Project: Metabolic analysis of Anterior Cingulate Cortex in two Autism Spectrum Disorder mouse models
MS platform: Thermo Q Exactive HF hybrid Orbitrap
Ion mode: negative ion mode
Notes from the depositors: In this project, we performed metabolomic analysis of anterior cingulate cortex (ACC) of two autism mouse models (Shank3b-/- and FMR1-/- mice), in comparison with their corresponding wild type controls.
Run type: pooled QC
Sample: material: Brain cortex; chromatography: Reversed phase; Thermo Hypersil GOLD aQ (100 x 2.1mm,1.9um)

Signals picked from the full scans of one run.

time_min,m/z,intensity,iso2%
0.08,162.894,1.6e5,-
0.18,141.018,1.6e5,-
0.19,162.894,1.2e5,-
0.25,101.061,2.6e5,-
0.25,141.017,5.2e5,-
0.25,116.929,1.3e5,-
0.25,162.894,1.2e5,-
0.33,162.894,3.8e5,-
0.33,159.894,2.5e5,-
0.33,160.893,2.5e5,-
0.33,156.895,2.3e5,-
0.33,116.929,1.8e5,-
0.33,164.896,1.4e5,-
0.33,158.894,1.2e5,-
0.41,160.893,1.3e6,-
0.41,159.895,1.2e6,-
0.41,156.896,1.2e6,-
0.41,164.896,7.2e5,-
0.41,161.895,6.7e5,-
0.41,158.894,6.3e5,-
0.41,116.929,4.9e5,-
0.41,115.921,2.8e5,-
0.46,115.921,1.4e6,-
0.46,141.017,9.1e5,-
0.46,162.894,6.2e5,-
0.46,160.893,3.9e5,-
0.46,159.894,3.8e5,-
0.46,156.895,3.4e5,-
0.46,161.895,2.2e5,-
0.46,132.924,1.7e5,-
0.46,117.929,1.4e5,-
0.52,158.894,1.4e6,-
0.52,117.929,1.0e6,-
0.52,159.940,9.6e5,-
0.52,218.032,8.8e5,-
0.52,118.925,7.5e5,-
0.52,219.028,7.4e5,-
0.52,204.904,6.7e5,-
0.52,202.904,5.0e5,-
0.52,201.905,4.5e5,-
0.52,217.035,4.2e5,-
0.52,114.934,4.2e5,-
0.52,161.936,3.9e5,-
0.52,221.025,3.7e5,-
0.52,220.027,3.5e5,-
0.52,131.014,3.2e5,-
0.52,118.927,2.3e5,-
0.52,276.834,2.4e5,-
0.52,176.910,2.3e5,-
0.53,529.874,1.4e6,-
0.53,505.873,1.4e6,31
0.53,647.814,1.2e6,-
0.53,192.966,1.2e6,-
0.53,504.875,1.2e6,-
0.53,567.870,1.2e6,-
0.53,550.880,1.1e6,-
0.53,211.920,1.1e6,-
0.53,176.951,1.1e6,-
0.53,564.842,1.0e6,-
0.53,449.899,9.7e5,-
0.53,346.879,9.1e5,-
0.53,211.929,9.0e5,-
0.53,222.956,9.0e5,-
0.53,106.919,8.0e5,-
0.53,565.840,7.7e5,-
0.53,445.852,7.5e5,-
0.53,113.927,7.4e5,-
0.53,453.925,7.3e5,-
0.53,491.858,7.2e5,-
0.53,551.879,7.1e5,-
0.53,176.971,7.1e5,-
0.53,465.945,6.7e5,-
0.53,233.868,6.7e5,-
0.53,450.932,6.3e5,-
0.53,446.905,6.3e5,-
0.53,745.830,5.9e5,-
0.53,563.843,5.8e5,-
0.53,382.906,5.7e5,-
0.53,502.880,5.7e5,-
0.53,218.959,5.4e5,-
0.53,494.937,5.0e5,-
0.53,318.974,4.8e5,-
0.53,566.839,4.7e5,-
0.53,345.881,4.3e5,-
0.53,117.920,4.1e5,-
0.53,493.940,3.9e5,-
0.53,492.942,3.6e5,-
0.53,466.943,3.4e5,-
0.53,406.891,3.3e5,-
0.53,554.852,3.0e5,-
0.53,408.832,2.9e5,-
0.53,303.962,2.9e5,-
0.53,386.884,2.6e5,-
0.53,405.893,2.6e5,-
0.53,348.876,2.5e5,-
0.53,433.887,2.5e5,-
0.53,347.878,2.5e5,-
0.53,432.888,2.3e5,-
0.53,463.863,2.3e5,-
0.53,270.943,2.3e5,-
0.53,210.932,2.2e5,-
0.53,148.939,2.1e5,-
0.53,231.979,2.0e5,-
0.53,179.015,2.0e5,-
0.53,285.957,2.0e5,-
0.53,372.900,1.9e5,-
0.53,132.924,1.2e6,-
0.53,100.926,4.6e5,-
0.53,431.890,2.5e5,-
0.53,129.093,2.4e5,-
0.53,131.945,1.5e5,-
0.53,133.924,1.2e5,-
0.55,161.936,3.7e5,-
0.55,141.929,2.0e5,-
0.56,117.929,9.1e5,-
0.56,233.868,8.9e5,-
0.56,446.906,4.3e5,-
0.56,232.870,4.1e5,-
0.56,229.930,3.6e5,-
0.56,236.043,3.4e5,-
0.56,162.931,2.4e5,-
0.56,434.885,2.3e5,-
0.56,217.004,2.0e5,-
0.56,353.944,1.8e5,-
0.56,234.865,1.6e5,-
0.56,184.896,1.4e5,-
0.56,435.883,1.2e5,-
0.56,116.906,1.1e5,-
0.58,235.913,3.3e5,-
0.58,234.915,1.9e5,-
0.63,143.108,2.4e5,-
0.63,146.025,7.8e5,-
0.65,235.913,1.9e5,-
0.65,255.228,1.6e5,-
0.69,135.046,1.1e5,-
0.70,204.031,4.1e5,-
0.72,235.905,2.0e5,-
0.72,234.908,1.2e5,-
0.77,121.030,6.8e5,-
0.78,234.914,1.2e5,-
0.79,283.272,1.2e5,-
0.83,234.912,1.5e5,-
0.83,236.036,1.4e5,-
0.85,236.041,2.4e5,-
0.85,235.912,1.8e5,-
0.85,171.021,2.2e5,-
0.85,280.237,2.0e5,-
0.85,235.043,1.5e5,-
0.87,236.037,2.0e5,-
0.87,235.905,1.8e5,-
0.88,171.140,1.9e5,-
0.88,127.002,1.4e5,-
0.89,281.249,1.1e6,-
0.89,121.030,7.0e5,-
0.89,253.218,1.5e5,-
0.89,235.910,2.5e5,-
0.89,236.035,1.3e5,-
0.91,235.906,2.0e5,-
0.91,297.244,1.2e5,-
0.92,234.908,1.2e5,-
0.94,121.030,6.8e5,-
0.94,236.039,2.5e5,-
0.94,127.015,1.9e5,-
0.94,235.041,1.5e5,-
0.94,185.119,1.2e5,-
0.94,257.240,1.1e5,-
0.96,235.910,2.5e5,-
0.96,235.045,1.2e5,-
0.97,236.041,2.4e5,-
0.97,235.040,1.5e5,-
0.99,236.035,1.4e5,-
0.99,285.889,1.1e5,-
1.00,235.906,2.3e5,-
1.00,287.995,1.9e5,-
1.00,116.931,1.4e5,-
1.00,234.909,1.4e5,-
1.02,117.929,8.3e5,-
1.02,236.039,2.5e5,-
1.02,201.026,5.9e5,-
1.03,235.910,2.4e5,-
1.03,234.913,1.5e5,-
1.03,236.044,1.3e5,-
1.03,116.906,1.2e5,-
1.04,223.083,1.4e5,-
1.05,320.063,7.5e5,4
1.05,302.053,5.8e5,-
1.05,240.052,1.8e5,-
1.05,376.980,1.2e5,-
1.07,117.929,1.1e6,-
1.07,238.913,9.1e5,-
1.07,114.934,4.3e5,-
1.07,404.132,2.8e5,-
1.07,237.917,2.5e5,-
1.07,239.913,2.0e5,-
1.07,240.909,1.9e5,-
1.07,390.116,1.7e5,-
1.07,240.871,1.2e5,-
1.09,216.854,1.2e6,-
1.09,399.011,9.9e5,15
1.09,159.940,7.2e5,-
